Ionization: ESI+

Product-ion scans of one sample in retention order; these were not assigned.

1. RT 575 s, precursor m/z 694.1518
99.0791	47
115.0749	41
117.0899	53
175.1312	34
247.8311	32
248.1621	25
305.8684	24
489.3301	25
668.1215	26
690.4758	23
691.4603	100
691.7955	84
692.1302	44
692.4687	40

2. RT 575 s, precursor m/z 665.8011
99.0802	97
108.0870	77
117.0916	71
137.1082	96
175.1312	65
215.1570	73
244.1649	100
267.1787	83
286.8573	62
380.2460	69
389.2495	65
563.3707	83
621.4223	84
665.7968	63

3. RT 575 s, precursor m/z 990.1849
101.0978	2
233.1781	2
371.2366	1
621.4214	2
738.4974	1
795.5512	2
853.5865	1
969.6522	1
987.2138	2
987.7184	4
988.1743	1
988.2034	2
988.6780	13
990.1863	100

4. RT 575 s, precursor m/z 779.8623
99.0806	4
108.0857	4
117.0884	7
166.1266	4
692.4848	4
730.8285	4
731.4958	4
775.8586	12
776.1938	7
776.5394	5
777.0351	5
777.1981	5
778.2103	11
779.8624	100

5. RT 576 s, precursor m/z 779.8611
117.0883	6
157.1218	4
730.8182	4
731.1603	4
760.8541	4
775.5134	6
775.8481	6
776.0206	5
776.5359	6
777.4856	3
777.5293	4
777.8767	5
778.2097	7
779.8615	100

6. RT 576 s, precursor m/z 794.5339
99.0809	5
117.0932	4
157.1212	4
195.1487	3
331.2020	4
347.2060	3
463.2773	3
737.1639	3
741.1518	3
745.5120	3
787.2180	4
792.5571	8
792.8817	6
794.5353	100

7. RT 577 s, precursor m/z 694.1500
99.0819	31
115.0735	34
117.0899	83
175.1326	45
186.1255	34
247.8309	41
409.2701	33
460.3000	32
518.3383	31
667.7906	35
691.4615	100
691.7940	62
692.1306	52
692.4553	30

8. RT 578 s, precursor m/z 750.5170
99.0820	11
117.0916	15
175.1349	12
432.2767	6
445.2795	6
716.1539	6
730.8349	7
746.1815	14
746.5038	50
746.8350	25
747.5087	12
747.8458	6
748.5228	17
750.5096	100

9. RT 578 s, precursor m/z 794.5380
117.0918	9
175.1316	4
716.4809	6
735.1732	4
735.4504	3
735.8291	7
736.1886	3
736.4963	3
753.5221	3
791.5460	5
792.0502	8
792.5474	13
792.8961	4
794.5334	100

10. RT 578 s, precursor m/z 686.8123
81.0329	18
99.0818	32
108.0842	39
117.0921	32
157.1240	16
175.1340	23
233.1764	20
291.2191	16
505.3374	21
667.7909	20
682.7972	46
683.1356	100
683.4702	57
683.8013	24

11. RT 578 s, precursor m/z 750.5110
99.0819	14
115.0787	8
117.0888	6
157.1207	6
175.1322	9
668.1157	9
731.8455	6
746.5034	22
746.8439	13
747.1736	9
748.1752	9
748.5010	7
748.8664	7
750.5090	100

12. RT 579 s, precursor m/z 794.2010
81.0324	5
117.0905	5
175.1343	6
233.1757	4
607.3967	4
716.1520	6
734.8226	4
735.4929	5
736.1860	3
789.8996	3
790.2147	6
791.5377	6
792.5571	14
794.2058	100
